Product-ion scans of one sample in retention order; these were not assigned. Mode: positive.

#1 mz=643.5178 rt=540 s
245.2100:39 256.2475:42 262.2379:741 263.2410:157 280.2500:279 281.2526:60 334.2997:55 500.4793:999 501.4827:407 502.4872:79 518.4904:969 519.4933:374 520.4984:74 625.5071:40

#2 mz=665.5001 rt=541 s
129.9744:152 147.9874:909 300.2743:31 500.4786:43 538.5164:187 539.5204:79 540.4720:913 541.4766:328 542.4800:79 558.4844:999 559.4882:347 560.4930:76 663.4667:34 665.5004:986

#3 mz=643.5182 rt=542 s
245.2105:42 256.2471:39 262.2378:713 263.2410:142 280.2499:253 281.2534:48 334.3002:47 500.4793:999 501.4825:417 502.4870:68 518.4899:929 519.4928:356 520.4978:71 625.5064:38

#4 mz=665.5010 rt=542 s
129.9746:165 147.9875:888 148.9921:37 166.0006:41 500.4805:30 538.5178:149 539.5211:76 540.4727:978 541.4754:329 542.4812:68 558.4841:950 559.4866:391 560.4911:42 665.4984:999

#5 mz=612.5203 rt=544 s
84.9937:188 97.0693:16 109.0703:15 144.0748:46 177.1414:51 195.1537:81 239.2186:47 257.2316:46 267.1449:14 297.1924:238 298.1972:62 356.2713:19 610.5024:73 612.5193:999

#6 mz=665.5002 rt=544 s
129.9744:165 147.9876:824 165.9992:32 300.2756:66 500.4813:38 538.5145:160 539.5181:78 540.4728:885 541.4753:311 542.4786:78 558.4836:980 559.4871:339 560.4883:87 665.4990:999

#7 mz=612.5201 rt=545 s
83.0513:16 84.9936:178 109.0702:16 111.0865:21 144.0753:55 177.1398:55 195.1535:90 239.2193:31 257.2318:46 297.1928:267 298.1972:46 356.2707:19 610.5010:52 612.5192:999

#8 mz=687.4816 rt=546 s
151.9574:17 169.9716:103 371.2096:68 431.2377:57 432.2433:36 500.4714:14 518.4891:15 578.5185:16 627.4595:55 684.4302:20 684.5716:22 685.4439:26 685.4995:66 687.4826:999

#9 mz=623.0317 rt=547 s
207.1556:43 289.9310:66 331.9445:76 351.9506:64 393.9644:161 413.9707:100 415.9682:109 455.9821:154 475.9891:171 477.9861:324 540.0035:794 541.0064:85 558.0153:242 623.0328:999

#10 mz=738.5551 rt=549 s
184.0507:335 243.1947:323 260.2226:999 261.2259:237 278.2335:222 280.2499:660 361.2631:306 376.3131:338 394.3240:150 522.4665:267 540.4747:340 541.4767:146 558.4861:460 559.4902:167

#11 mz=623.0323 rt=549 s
165.1396:45 207.1555:50 331.9433:79 393.9626:167 413.9705:90 415.9648:103 455.9834:153 457.9784:51 475.9895:154 477.9855:297 540.0032:769 541.0060:98 558.0139:257 623.0320:999

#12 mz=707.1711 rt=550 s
184.0497:37 299.0525:41 355.0625:39 356.0562:33 357.0624:37 359.0136:44 361.0180:59 454.2885:32 646.5423:36 647.5344:31 704.5882:59 705.4822:44 705.5848:44 707.1721:999

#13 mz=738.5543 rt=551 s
146.9574:181 182.0359:268 184.0519:999 260.2224:214 280.2506:167 293.2716:167 361.2654:626 362.2686:252 376.2885:192 613.5542:476 614.5661:197 679.4696:382 680.4725:198 738.5447:402

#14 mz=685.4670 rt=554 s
169.9719:27 303.1841:7 343.1788:11 369.1952:156 370.2004:41 387.2057:18 429.2180:123 430.2217:35 625.4414:53 626.4472:22 628.4644:7 682.5963:20 683.6022:10 685.4654:999

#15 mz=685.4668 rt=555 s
187.0918:9 213.1069:9 297.1727:9 315.1828:8 329.1976:14 343.1779:13 369.1949:190 370.1983:45 387.2054:21 429.2189:92 430.2227:27 625.4438:49 626.4493:22 685.4663:999

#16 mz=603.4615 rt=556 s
169.0772:601 171.0926:292 187.0910:336 195.0970:532 197.0751:999 213.1081:987 214.1124:269 245.1375:315 253.1427:515 279.1597:837 297.1713:939 311.1887:448 329.2006:984 601.4327:288

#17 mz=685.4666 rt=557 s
213.1063:11 297.1727:15 329.1987:11 369.1954:207 370.1963:43 387.2050:17 401.2201:13 429.2181:101 430.2202:19 625.4465:48 626.4519:23 628.4604:13 682.6042:12 685.4675:999

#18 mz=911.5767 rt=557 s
104.0746:49 132.0748:27 184.0496:27 207.9797:29 259.1532:26 415.1664:98 471.2318:77 527.2994:88 581.2336:27 655.3357:27 659.3661:58 851.5601:38 909.7074:27 911.5758:999

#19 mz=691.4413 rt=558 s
187.0532:46 205.0659:60 233.0628:102 251.0755:293 269.0877:350 308.1375:54 325.1528:53 579.3090:56 628.4587:57 631.4171:218 632.4271:131 688.4799:381 689.4866:164 691.4410:999

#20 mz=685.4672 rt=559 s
169.9760:12 213.1085:14 231.1192:15 308.1361:13 329.1997:23 369.1947:208 370.1990:57 387.2043:21 429.2194:82 430.2220:25 625.4458:61 626.4479:26 628.4556:23 685.4670:999

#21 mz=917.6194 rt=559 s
415.1685:990 416.1721:274 471.2331:985 472.2367:290 527.2982:999 528.3001:349 563.2251:232 581.2373:341 582.2393:131 619.2894:189 637.2989:238 675.3549:228 693.3643:107 731.4200:215

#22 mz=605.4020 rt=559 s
161.0350:25 179.0480:32 197.0704:25 207.0465:47 225.0575:221 226.0606:33 433.2508:57 434.2533:27 493.2744:136 494.2777:36 545.3799:130 546.3833:58 602.4363:26 605.4020:999

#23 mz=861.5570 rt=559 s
184.0522:392 415.1670:999 416.1693:265 471.2331:804 472.2351:289 482.3564:120 527.2977:963 528.3026:467 563.2263:274 581.2395:184 619.2898:101 675.3509:208 676.3522:127 731.4240:104

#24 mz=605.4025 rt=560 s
161.0362:53 179.0484:61 207.0456:111 225.0576:346 226.0613:55 321.1201:31 433.2482:119 489.3167:32 493.2739:130 494.2801:39 545.3792:206 546.3821:73 602.4403:43 605.4022:999

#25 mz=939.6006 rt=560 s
184.0490:32 207.9811:31 341.2950:55 518.4856:26 605.4019:48 645.2229:30 681.5848:178 682.5850:75 683.5971:43 759.5322:43 774.5519:270 775.5527:90 937.5986:58 939.6039:999

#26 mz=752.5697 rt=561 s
179.1578:275 257.2108:730 258.2155:223 274.2375:425 275.2237:323 280.2501:999 281.2518:206 376.3120:292 394.3260:234 536.4789:220 554.4916:866 555.4968:355 572.5016:390 573.5059:179

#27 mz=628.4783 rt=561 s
161.0387:115 179.0486:114 207.0446:200 225.0579:999 226.0602:172 262.2384:212 281.1237:123 299.1378:83 323.1906:80 325.2047:160 625.4258:214 625.5313:160 626.4250:169 626.5238:211

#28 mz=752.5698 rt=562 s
179.1580:253 257.2112:833 274.2384:524 275.2253:362 280.2495:999 281.2512:205 292.2493:207 376.3139:278 394.3235:197 536.4807:185 554.4899:708 555.4951:315 572.5023:443 573.5071:174

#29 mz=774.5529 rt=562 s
184.0516:744 185.0551:47 346.2647:19 612.4976:16 772.6276:42 774.5533:999

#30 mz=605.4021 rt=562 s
161.0341:46 179.0498:38 207.0454:93 225.0573:399 226.0607:54 433.2497:93 490.3100:47 493.2744:86 494.2777:36 545.3792:206 546.3818:74 602.4362:246 603.4432:115 605.4020:999

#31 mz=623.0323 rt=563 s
289.9312:38 331.9429:78 351.9492:63 393.9618:162 413.9696:94 415.9643:99 455.9817:142 457.9789:50 475.9892:145 477.9869:283 540.0040:767 541.0068:104 558.0146:254 623.0316:999

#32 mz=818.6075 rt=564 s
86.0618:61 146.9557:270 184.0514:327 613.5561:148 614.5565:69 635.5372:301 636.5422:128 637.5461:32 759.5330:999 760.5363:507 761.5351:103 815.5896:35 816.5972:82 818.6058:650

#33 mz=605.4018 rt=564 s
161.0354:47 179.0488:61 197.0570:57 207.0450:135 225.0574:326 433.2512:125 490.3114:123 491.3119:60 493.2735:106 545.3787:233 546.3803:53 602.4384:670 603.4399:319 605.4018:999

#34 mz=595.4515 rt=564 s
107.0534:8 311.1831:7 313.1870:46 314.1877:10 325.2044:14 339.1867:26 340.1873:12 341.2004:27 343.2186:12 592.4176:11 592.6756:18 593.4180:34 593.6747:14 595.4536:999

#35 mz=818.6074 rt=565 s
86.0617:40 146.9562:297 184.0517:303 497.3920:26 613.5536:147 614.5605:73 635.5372:294 636.5424:164 637.5444:38 759.5335:999 760.5376:503 761.5406:118 816.5995:84 818.6076:650

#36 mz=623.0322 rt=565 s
289.9314:57 331.9435:84 351.9509:46 393.9626:136 413.9695:77 415.9662:108 455.9824:140 457.9791:45 475.9888:134 477.9845:289 540.0038:837 541.0063:107 558.0146:269 623.0314:999

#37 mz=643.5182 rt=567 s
262.2376:703 263.2407:134 264.2535:67 280.2498:280 281.2526:62 500.4789:999 501.4820:372 502.4905:119 518.4905:998 519.4932:402 520.5005:137 640.4461:196 640.9484:125 641.4443:97

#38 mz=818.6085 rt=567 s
86.0621:75 146.9561:232 184.0509:281 613.5550:133 614.5589:76 635.5388:277 636.5399:139 637.5455:43 759.5323:999 760.5364:480 761.5411:116 762.5415:39 816.6005:82 818.6085:669

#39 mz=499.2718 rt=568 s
109.0343:219 153.0283:116 158.9422:43 181.0271:545 182.0318:39 184.8657:56 199.0371:49 252.8567:34 284.7972:33 366.1634:33 497.2848:40 497.3947:309 499.2720:999

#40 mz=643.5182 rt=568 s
262.2378:664 263.2406:124 280.2495:253 281.2547:53 334.2990:57 500.4790:995 501.4832:350 502.4909:170 518.4901:999 519.4934:347 520.5024:150 640.4464:283 640.9447:221 641.4482:131

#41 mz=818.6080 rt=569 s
86.0621:63 146.9556:238 184.0516:353 613.5576:139 614.5606:69 635.5397:281 636.5408:139 637.5427:31 759.5331:999 760.5365:512 761.5419:127 762.5413:27 816.5986:73 818.6085:661

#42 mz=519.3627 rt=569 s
237.1305:24 280.2450:24 295.1027:21 365.1595:9 407.2335:231 408.2379:49 409.2376:12 500.4771:11 501.4749:12 517.3828:403 519.3627:999

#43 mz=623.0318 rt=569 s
289.9280:60 329.9487:52 331.9413:71 351.9504:62 393.9619:162 413.9688:120 415.9669:120 455.9836:126 475.9904:172 477.9850:302 540.0030:759 541.0067:97 558.0157:292 623.0319:999

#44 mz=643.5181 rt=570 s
262.2379:674 263.2415:143 264.2529:89 280.2491:259 500.4785:913 501.4831:345 502.4901:153 518.4904:999 519.4938:332 520.5043:158 625.5043:41 640.4453:245 640.9473:178 641.4449:127

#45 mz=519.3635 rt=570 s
237.1292:96 295.1005:25 407.2334:158 408.2371:43 517.3833:999 519.3627:810

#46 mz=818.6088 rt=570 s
86.0629:60 146.9556:244 184.0519:281 613.5529:140 614.5584:70 635.5386:316 636.5403:127 637.5449:33 759.5331:999 760.5348:519 761.5388:152 815.6662:26 816.6005:73 818.6074:730

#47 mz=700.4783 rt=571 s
256.1193:37 274.1304:52 292.1395:31 320.1389:135 321.1395:39 369.2004:31 445.2542:28 528.3304:100 588.3428:73 589.3598:35 639.4679:28 640.4609:94 641.4603:75 700.4775:999

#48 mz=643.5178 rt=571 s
262.2378:700 263.2411:144 264.2530:112 280.2490:329 281.2533:62 500.4779:999 501.4827:420 502.4901:203 518.4909:945 519.4929:371 520.5016:152 640.4470:117 640.9458:101 641.4497:111

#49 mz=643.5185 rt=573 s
126.0028:58 262.2377:725 263.2413:164 264.2542:125 280.2494:300 281.2553:62 500.4784:999 501.4832:382 502.4909:172 518.4890:997 519.4927:410 520.5005:184 640.4431:93 641.4514:84

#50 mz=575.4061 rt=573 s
83.0144:11 131.0582:11 133.0717:13 137.0674:11 147.0899:11 173.1080:17 184.8667:13 239.1586:11 313.2585:14 323.1855:54 572.4349:20 573.4487:40 573.5013:17 575.4058:999

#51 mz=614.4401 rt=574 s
297.1930:24 355.2133:18 357.1935:19 359.2150:17 390.1817:54 391.1839:18 446.2372:16 502.3106:274 503.3116:83 504.3215:20 611.4353:59 612.4294:54 612.5195:124 614.4396:999

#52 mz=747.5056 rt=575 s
184.0515:999 185.0547:85 491.2573:28 497.3032:62 603.5338:22 744.5892:33 745.5919:28 747.5048:300

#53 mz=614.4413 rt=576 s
84.9928:72 107.0548:77 297.1756:62 325.1980:56 355.2143:62 357.1957:123 357.2308:66 359.2124:145 502.3073:359 503.3137:177 611.4291:196 612.4331:152 612.5193:300 614.4413:999

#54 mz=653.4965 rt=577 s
119.0567:9 175.0882:9 276.2551:12 334.2981:12 339.1814:12 341.1971:14 371.2302:31 401.2243:11 500.4846:11 514.4976:12 532.5033:23 651.4613:14 651.5159:19 653.4969:999

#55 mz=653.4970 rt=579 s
109.0711:30 119.0584:28 133.0740:21 252.8575:23 301.2102:21 334.3048:21 371.2280:26 500.4804:24 514.4954:37 532.5074:45 650.5389:24 651.4597:40 651.5441:28 653.4982:999

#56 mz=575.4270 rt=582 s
135.0868:11 137.0328:10 137.0688:9 237.1285:11 253.1248:9 295.1761:111 296.1782:10 325.2076:10 339.1783:9 515.3848:9 533.3792:20 572.4274:9 573.3914:175 575.4261:999

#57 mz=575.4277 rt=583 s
107.0559:15 119.0569:16 121.0742:12 159.0910:14 187.1214:12 253.1246:16 293.1905:11 295.1765:87 323.1873:19 533.3788:18 534.3922:18 572.4285:18 573.3885:206 575.4260:999

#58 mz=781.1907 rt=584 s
184.0518:364 185.0524:52 355.0598:82 356.0594:43 357.0587:83 359.0190:54 360.0208:52 361.0170:49 371.0837:39 373.0809:41 639.5361:68 723.5325:114 779.5016:42 781.1925:999

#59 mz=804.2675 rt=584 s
120.9371:85 184.0514:999 185.0558:103 191.9841:228 196.0522:263 294.3031:114 307.2841:89 392.3013:74 415.3132:478 800.6070:158 801.6479:289 802.5543:133 802.6025:137 802.6692:292

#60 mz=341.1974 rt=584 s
69.0310:48 119.0549:68 157.0788:55 196.1095:61 321.1898:54 339.1273:48 339.1831:107 341.1977:999

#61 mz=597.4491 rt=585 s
289.1645:31 323.1863:54 337.1636:38 339.1826:165 341.2012:245 342.2003:65 343.2160:33 345.1955:32 551.4075:64 565.4176:37 579.4419:43 594.4219:73 595.4329:999 597.4479:988

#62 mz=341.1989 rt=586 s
110.0656:72 145.0717:77 149.1064:77 159.0904:117 161.0708:101 175.0344:74 201.1055:86 280.2423:93 285.2083:91 299.2774:72 339.1823:379 341.1982:999

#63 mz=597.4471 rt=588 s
297.2738:58 323.1836:71 339.1817:296 340.1888:70 341.2012:249 342.2016:78 343.2151:235 551.4413:97 579.4319:68 580.4396:49 581.4577:58 594.4209:75 595.4334:999 597.4480:970

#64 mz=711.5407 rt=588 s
184.0518:35 284.8035:10 369.1971:54 429.2158:12 429.2785:16 495.2553:15 551.3248:16 585.5297:20 653.4721:21 708.5215:28 708.5907:17 709.5091:16 709.5873:15 711.5391:999

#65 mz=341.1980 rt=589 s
105.0399:64 107.0544:88 108.0498:65 145.0746:62 149.0699:78 177.1067:61 193.0600:54 199.1308:64 204.0460:51 267.2011:57 296.3191:51 339.1811:367 341.1991:999

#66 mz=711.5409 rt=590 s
184.0518:36 369.2007:16 369.3408:14 429.2742:14 495.2661:17 551.3334:12 574.4749:19 585.5281:12 607.3846:10 708.5233:26 709.1599:20 709.4468:11 709.5230:43 711.5389:999

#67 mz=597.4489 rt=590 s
238.2362:97 280.2504:42 297.2779:53 323.1883:68 325.2018:40 339.1837:187 339.2893:175 340.2927:47 341.1971:198 343.2157:129 551.4388:60 581.4438:42 595.4335:730 597.4476:999

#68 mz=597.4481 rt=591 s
238.2364:57 280.2497:45 297.2782:53 323.1875:115 339.1818:259 339.2933:68 340.1895:46 341.1986:189 343.2133:85 553.4549:37 579.4340:74 580.4459:44 595.4314:713 597.4479:999

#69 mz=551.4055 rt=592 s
137.0672:29 137.1094:29 197.1078:28 250.2329:41 262.2370:366 263.2404:41 280.2522:67 296.3191:79 297.3241:34 298.3345:44 323.1871:50 355.0574:41 383.2191:41 551.4056:999

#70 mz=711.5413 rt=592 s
177.0697:39 184.0520:58 200.9334:45 279.0730:48 315.1808:30 325.2660:53 429.2826:33 495.2715:49 551.3252:45 708.5137:87 708.5890:45 709.4637:33 709.5178:35 711.5403:999

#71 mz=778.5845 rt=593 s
184.0515:154 185.0564:27 325.2612:8 353.3015:11 383.2137:12 639.5368:18 640.5337:15 760.5777:8 775.4824:8 775.5582:16 775.6463:15 776.5247:8 776.6572:22 778.5839:999

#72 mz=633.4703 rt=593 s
173.1105:13 295.1747:18 327.2202:21 353.2211:80 375.2263:13 409.1760:14 521.3034:36 522.3080:14 523.3225:46 577.4286:12 591.4243:22 630.4838:25 631.4731:277 633.4692:999

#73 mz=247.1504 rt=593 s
83.0243:42 107.0286:118 124.0576:999 125.0633:65 148.0590:308 148.9392:37 149.0602:69 163.0712:42 165.0883:78 189.0915:50

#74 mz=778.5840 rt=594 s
107.0534:19 161.1095:29 175.1211:24 184.0509:287 185.0569:27 383.3589:24 581.4540:20 639.5311:68 723.5206:20 775.5453:74 775.6368:52 776.5213:20 776.6539:40 778.5839:999

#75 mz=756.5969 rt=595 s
184.0513:804 276.2550:999 277.2593:241 279.0724:417 294.2701:136 297.0863:262 300.2789:162 353.1516:268 396.3390:211 558.5213:343 559.5256:217 576.5361:173 689.5535:138 753.5560:398

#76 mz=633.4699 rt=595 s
184.8702:34 226.9340:34 325.2000:49 353.2214:72 375.2425:68 376.2408:28 381.1994:35 521.3076:98 522.3079:29 523.3152:45 577.4167:32 630.4745:140 631.4783:455 633.4690:999

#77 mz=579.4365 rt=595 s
107.0552:37 119.0560:30 133.0717:33 159.0918:34 183.0934:37 199.1284:30 267.1948:84 323.1867:193 324.1938:53 325.2029:265 326.2008:34 576.4655:35 577.4219:353 579.4363:999

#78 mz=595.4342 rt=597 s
171.0939:38 310.2975:42 321.1724:49 323.1866:97 339.1828:169 341.1986:258 342.2018:46 343.2146:115 553.4500:39 577.4228:50 592.4385:40 592.6770:45 593.4440:94 595.4329:999

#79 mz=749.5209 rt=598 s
184.0514:509 185.0546:37 313.2621:22 361.2641:19 383.3595:17 493.2762:58 494.2746:29 497.3046:171 498.3098:64 579.4331:16 746.6102:51 747.5034:20 747.6121:24 749.5213:999

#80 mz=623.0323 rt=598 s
289.9284:39 331.9402:61 333.9380:36 351.9511:68 393.9628:133 413.9706:93 415.9671:111 455.9832:124 475.9903:163 477.9845:319 540.0029:711 541.0085:79 558.0136:263 623.0327:999

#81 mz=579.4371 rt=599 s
107.0544:16 133.0718:13 135.0917:14 145.0775:10 161.1105:13 179.0852:11 211.1295:13 267.1996:11 323.1859:106 324.1874:17 325.2072:18 576.4760:16 577.4216:302 579.4371:999

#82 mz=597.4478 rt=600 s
158.9401:42 323.1882:41 339.1780:126 340.1849:38 341.1968:224 342.2056:77 343.2140:149 344.2170:70 577.4277:24 579.4421:59 580.4408:39 594.4496:39 595.4308:719 597.4485:999

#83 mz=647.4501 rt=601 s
264.2520:30 423.1924:26 501.4841:13 502.4933:48 503.5050:11 520.5090:39 521.5067:16 535.3210:161 536.3268:60 537.3312:22 591.3890:14 644.4639:12 645.4783:14 647.4493:999

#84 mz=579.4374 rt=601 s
121.0711:7 135.0899:7 159.0891:8 175.1251:7 187.1268:7 207.1201:5 283.1939:5 323.1882:69 324.1915:13 325.2025:13 327.2153:8 576.4261:8 577.4211:68 579.4371:999

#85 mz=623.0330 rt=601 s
289.9302:60 331.9446:103 351.9513:63 393.9626:170 413.9695:117 415.9665:132 455.9848:177 475.9894:156 477.9834:257 478.9873:49 540.0032:841 541.0026:100 558.0156:320 623.0311:999

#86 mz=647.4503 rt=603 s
213.0582:39 264.2524:27 423.1925:20 501.4836:19 502.4957:26 519.4955:16 520.5078:29 535.3234:177 536.3265:55 537.3334:48 579.4445:17 591.3817:16 645.4788:16 647.4503:999

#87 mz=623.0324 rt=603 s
181.0260:49 331.9444:74 351.9494:83 393.9630:191 413.9693:151 415.9670:139 455.9807:147 475.9896:225 477.9868:288 478.9837:50 540.0047:888 541.0045:118 558.0139:305 623.0312:999

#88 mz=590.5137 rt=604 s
81.0360:260 131.0581:210 159.0944:233 173.1109:292 231.1906:251 257.2117:503 274.2409:420 275.2395:316 280.2504:963 554.4847:372 587.4674:495 587.5453:999 588.4800:372 588.5511:672

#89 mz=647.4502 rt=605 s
213.0554:304 264.2543:150 325.2019:126 423.1966:73 502.4943:152 519.4995:72 520.5057:139 535.3235:202 536.3275:70 537.3359:97 581.4518:113 589.4420:142 645.5027:86 647.4486:999

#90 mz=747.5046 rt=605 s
184.0510:622 251.0759:313 252.0775:55 269.0882:115 325.2024:85 575.3556:66 581.4532:90 635.3753:77 687.4830:118 688.4910:65 744.0501:80 744.5430:353 745.5453:199 747.5057:999

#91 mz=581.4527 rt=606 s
107.0543:128 121.0721:45 133.0729:55 145.0747:43 147.0908:59 159.0934:79 173.1086:42 267.1964:82 323.1879:156 325.2023:955 326.2074:202 578.4439:222 579.4380:999 581.4510:620

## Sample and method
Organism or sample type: Sarcophyton glaucum
Acquired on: maXis
Study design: Extracts of soft corals collected around an island in Indonesia were profiled by LC-MS/MS for molecular networking of diterpenoids such as cembranes. Samples are individual coral colonies plus reference samples, with no experimental intervention.
Setting: marine, 5-30 m depth
Extract: dichloromethane-methanol (1:1)
Material: soft coral, dried
Method: C18 reverse phase, ESI positive, maXis
Data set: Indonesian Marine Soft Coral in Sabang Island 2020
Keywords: Diterpenoid, Cembrane, Sabang Island
